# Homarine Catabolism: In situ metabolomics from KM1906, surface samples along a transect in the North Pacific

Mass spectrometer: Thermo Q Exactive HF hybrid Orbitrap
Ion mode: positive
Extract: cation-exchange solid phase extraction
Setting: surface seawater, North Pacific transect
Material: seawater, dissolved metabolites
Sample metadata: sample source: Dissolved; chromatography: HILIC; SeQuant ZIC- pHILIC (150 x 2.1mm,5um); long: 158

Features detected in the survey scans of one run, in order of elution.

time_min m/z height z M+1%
20.30 124.041 3.5e4 - -
20.30 335.945 1.9e4 - -
20.30 108.081 1.8e4 - -
20.30 82.053 1.5e4 - -
20.31 240.919 6.6e4 - -
20.33 141.051 6.3e4 - -
20.33 197.009 1.9e4 - -
20.35 236.898 2.0e4 - -
20.35 188.128 1.7e4 - -
20.35 178.903 1.7e4 - -
20.38 143.107 1.8e4 - -
20.38 125.082 1.7e4 - -
20.39 198.185 2.1e4 - -
20.39 376.938 2.0e4 - -
20.39 101.080 1.7e4 - -
20.41 141.051 6.7e4 - -
20.41 123.117 3.0e4 - -
20.41 257.968 2.0e4 - -
20.41 67.042 1.7e4 - -
20.41 73.040 1.6e4 - -
20.41 174.113 1.6e4 - -
20.41 404.859 1.6e4 - -
20.42 311.945 3.1e4 - -
20.42 139.076 1.7e4 - -
20.44 111.040 1.7e4 - -
20.46 351.938 6.4e4 - -
20.46 123.007 1.7e4 - -
20.47 102.014 1.7e4 - -
20.47 210.197 1.6e4 - -
20.49 418.894 6.0e4 - -
20.50 84.058 1.7e4 - -
20.50 184.889 1.6e4 - -
20.52 169.086 1.7e4 - -
20.53 358.879 1.9e4 - -
20.56 397.915 1.7e4 - -
20.58 185.118 1.6e4 - -
20.60 289.249 2.0e4 - -
20.60 213.160 1.6e4 - -
20.61 101.035 1.5e4 - -
20.63 438.843 4.3e4 - -
20.63 280.900 2.7e4 - -
20.63 227.556 1.8e4 - -
20.64 109.077 1.7e4 - -
20.66 77.039 4.4e4 - -
20.66 230.917 3.3e4 - -
20.69 482.837 1.8e4 - -
20.71 113.060 1.6e4 - -
20.72 424.264 1.8e4 - -
20.72 176.962 1.6e4 - -
20.75 206.140 1.5e4 - -
20.77 356.280 2.1e4 - -
20.77 230.175 1.7e4 - -
20.77 240.143 1.6e4 - -
20.80 322.868 2.0e4 - -
20.85 176.962 1.8e4 - -
20.86 85.052 6.8e4 - -
20.86 120.056 5.6e4 - -
20.86 97.051 3.3e4 - -
20.86 86.097 2.7e4 - -
20.86 135.067 2.3e4 - -
20.86 144.081 2.2e4 - -
20.86 84.045 1.8e4 - -
20.86 110.061 1.7e4 - -
20.86 108.081 1.7e4 - -
20.86 104.108 1.6e4 - -
20.86 93.070 1.6e4 - -
20.86 159.149 1.6e4 - -
20.86 158.118 1.6e4 - -
20.88 96.056 6.0e4 - -
20.88 202.144 1.8e4 - -
20.88 213.078 1.7e4 - -
20.88 188.128 1.7e4 - -
20.88 127.087 1.6e4 - -
20.88 106.066 1.6e4 - -
20.89 242.908 4.9e4 - -
20.89 182.165 1.7e4 - -
20.91 274.944 2.7e4 - -
20.91 108.045 2.4e4 - -
20.91 185.117 1.8e4 - -
20.91 105.070 1.7e4 - -
20.92 374.904 8.4e4 - -
20.92 153.077 2.2e4 - -
20.92 70.041 2.2e4 - -
20.92 238.898 1.8e4 - -
20.92 343.896 1.6e4 - -
20.94 548.866 1.7e4 - -
20.97 124.042 2.5e4 - -
20.97 186.186 2.0e4 - -
21.00 221.017 2.8e4 - -
21.02 100.025 2.3e4 - -
21.02 522.825 2.2e4 - -
21.03 453.881 2.1e4 - -
21.05 297.961 5.7e4 - -
21.05 124.042 2.7e4 - -
21.05 280.911 1.9e4 - -
21.05 180.940 1.8e4 - -
21.05 325.897 1.8e4 - -
21.05 255.116 1.8e4 - -
21.05 204.923 1.6e4 - -
21.05 195.122 1.6e4 - -
21.10 122.060 1.6e4 - -
21.11 536.864 3.8e4 - -
21.11 313.996 2.1e4 - -
21.11 128.144 1.7e4 - -
21.11 356.280 1.6e4 - -
21.13 187.945 1.6e4 - -
21.13 173.081 1.6e4 - -
21.14 180.904 1.6e4 - -
21.16 73.077 6.2e4 - -
21.16 324.077 4.5e4 - -
21.16 127.087 2.4e4 - -
21.16 103.087 1.7e4 - -
21.17 108.056 1.6e4 - -
21.17 89.060 1.6e4 - -
21.17 289.249 1.6e4 - -
21.19 259.917 4.0e4 - -
21.19 358.842 2.9e4 - -
21.19 620.846 1.8e4 - -
21.21 230.085 8.0e4 - -
21.21 126.066 6.1e4 - -
21.21 156.991 5.4e4 - -
21.21 204.913 4.7e4 - -
21.21 336.326 3.7e4 - -
21.21 117.066 3.4e4 - -
21.21 140.082 3.3e4 - -
21.21 104.108 2.6e4 - -
21.21 265.178 2.5e4 - -
21.21 206.140 2.4e4 - -
21.21 140.127 2.3e4 - -
21.21 264.890 2.3e4 - -
21.21 112.087 2.3e4 - -
21.21 125.108 2.3e4 - -
21.21 198.185 2.2e4 - -
21.21 184.889 2.2e4 - -
21.21 420.333 2.2e4 - -
21.21 156.077 2.1e4 - -
21.21 103.051 2.0e4 - -
21.21 240.143 1.9e4 - -
21.21 186.197 1.9e4 - -
21.21 109.077 1.8e4 - -
21.21 172.116 1.7e4 - -
21.21 312.041 1.6e4 - -
21.22 492.324 2.1e4 - -
21.22 338.860 2.1e4 - -
21.22 300.943 1.7e4 - -
21.24 336.860 4.5e4 - -
21.24 218.896 3.2e4 - -
21.24 226.967 2.4e4 - -
21.24 320.857 2.4e4 - -
21.24 436.820 2.3e4 - -
21.24 125.091 2.1e4 - -
21.24 280.163 1.6e4 - -
21.25 181.939 9.6e4 - -
21.25 77.039 4.2e4 - -
21.25 185.941 3.6e4 - -
21.27 414.837 2.4e4 - -
21.27 182.940 2.3e4 - -
21.27 216.160 1.8e4 - -
21.27 249.185 1.6e4 - -
21.27 211.062 1.6e4 - -
21.28 222.966 4.2e4 - -
21.28 280.865 3.2e4 - -
21.28 258.882 1.6e4 - -
21.30 183.940 3.5e4 - -
21.30 220.897 2.1e4 - -
21.30 424.264 1.6e4 - -
21.31 224.966 1.7e4 - -
21.35 411.057 1.9e4 - -
21.36 266.915 2.1e4 - -
21.36 183.102 1.7e4 - -
21.36 274.274 1.7e4 - -
21.38 544.806 1.7e4 - -
21.38 289.249 1.7e4 - -
21.39 440.876 2.4e4 - -
21.39 219.983 2.2e4 - -
21.39 340.916 2.0e4 - -
21.41 188.942 2.1e4 - -
21.42 406.889 1.8e4 - -
21.42 125.082 1.7e4 - -
21.42 92.071 1.7e4 - -
21.44 182.165 1.9e4 - -
21.44 502.838 1.8e4 - -
21.44 210.197 1.7e4 - -
21.46 151.112 2.8e4 - -
21.46 246.923 2.0e4 - -
21.46 187.945 1.6e4 - -
21.46 97.065 1.6e4 - -
21.49 227.557 2.2e4 - -
21.49 362.898 2.1e4 - -
21.52 124.042 2.8e4 - -
21.52 776.805 1.9e4 - -
21.52 280.911 1.8e4 - -
21.52 159.158 1.7e4 - -
21.58 101.080 2.0e4 - -
21.58 127.076 2.0e4 - -
21.58 131.163 2.0e4 - -
21.58 202.144 1.8e4 - -
21.59 95.061 7.8e4 - -
21.59 85.052 5.0e4 - -
21.59 159.023 3.2e4 - -
21.59 113.046 3.1e4 - -
21.59 86.097 2.8e4 - -
21.59 106.066 1.8e4 - -
21.59 75.094 1.8e4 - -
21.59 289.249 1.6e4 - -
21.61 103.087 2.0e4 - -
21.61 105.034 1.9e4 - -
21.61 128.093 1.8e4 - -
21.61 554.866 1.7e4 - -
21.61 121.102 1.7e4 - -
21.61 280.163 1.6e4 - -
21.61 188.128 1.6e4 - -
21.63 198.149 2.3e4 - -
21.63 115.076 2.0e4 - -
21.63 151.097 1.6e4 - -
21.64 480.857 2.6e4 - -
21.64 584.842 1.9e4 - -
21.64 186.197 1.8e4 - -
21.64 336.326 1.7e4 - -
21.64 71.050 1.6e4 - -
21.66 108.081 1.8e4 - -
21.67 144.081 1.8e4 - -
21.67 424.264 1.8e4 - -
21.67 287.179 1.7e4 - -
21.67 169.980 1.7e4 - -
21.67 117.139 1.7e4 - -
21.69 110.061 2.0e4 - -
21.69 356.280 1.7e4 - -
21.69 209.154 1.7e4 - -
21.69 111.117 1.7e4 - -
21.70 136.062 3.3e4 - -
21.70 265.177 1.8e4 - -
21.70 249.185 1.6e4 - -
21.70 136.076 1.6e4 - -
21.72 228.910 1.9e4 - -
21.73 202.109 1.6e4 - -
21.75 124.042 2.4e4 - -
21.75 211.097 2.2e4 - -
21.75 109.076 1.8e4 - -
21.75 782.776 1.7e4 - -
21.76 139.076 2.2e4 - -
21.76 862.814 1.8e4 - -
21.78 758.822 4.4e4 - -
21.78 766.806 2.5e4 - -
21.78 340.268 2.3e4 - -
21.78 690.808 2.1e4 - -
21.78 108.045 1.8e4 - -
21.78 159.149 1.6e4 - -
21.80 789.822 3.2e4 - -
21.80 186.149 3.0e4 - -
21.80 651.824 3.0e4 - -
21.80 230.175 2.7e4 - -
21.80 587.851 2.2e4 - -
21.80 261.144 2.2e4 - -
21.80 735.806 2.2e4 - -
21.80 94.046 1.6e4 - -
21.80 174.113 1.6e4 - -
21.81 819.788 2.8e4 - -
21.81 239.128 2.3e4 - -
21.81 89.060 2.0e4 - -
21.81 695.851 1.7e4 - -
21.81 187.945 1.7e4 - -
21.81 492.325 1.6e4 - -
21.83 609.833 2.3e4 - -
21.83 309.041 1.9e4 - -
21.83 172.116 1.7e4 - -
21.84 204.923 2.2e4 - -
21.84 340.916 1.8e4 - -
21.86 252.890 2.3e4 - -
21.86 528.855 2.2e4 - -
21.86 693.815 1.9e4 - -
21.86 502.813 1.9e4 - -
21.87 266.915 1.9e4 - -
21.87 570.810 1.7e4 - -
21.87 131.163 1.6e4 - -
21.90 782.777 2.0e4 - -
21.90 175.054 1.9e4 - -
21.90 98.985 1.7e4 - -
21.92 314.903 3.3e4 - -
21.92 549.869 1.9e4 - -
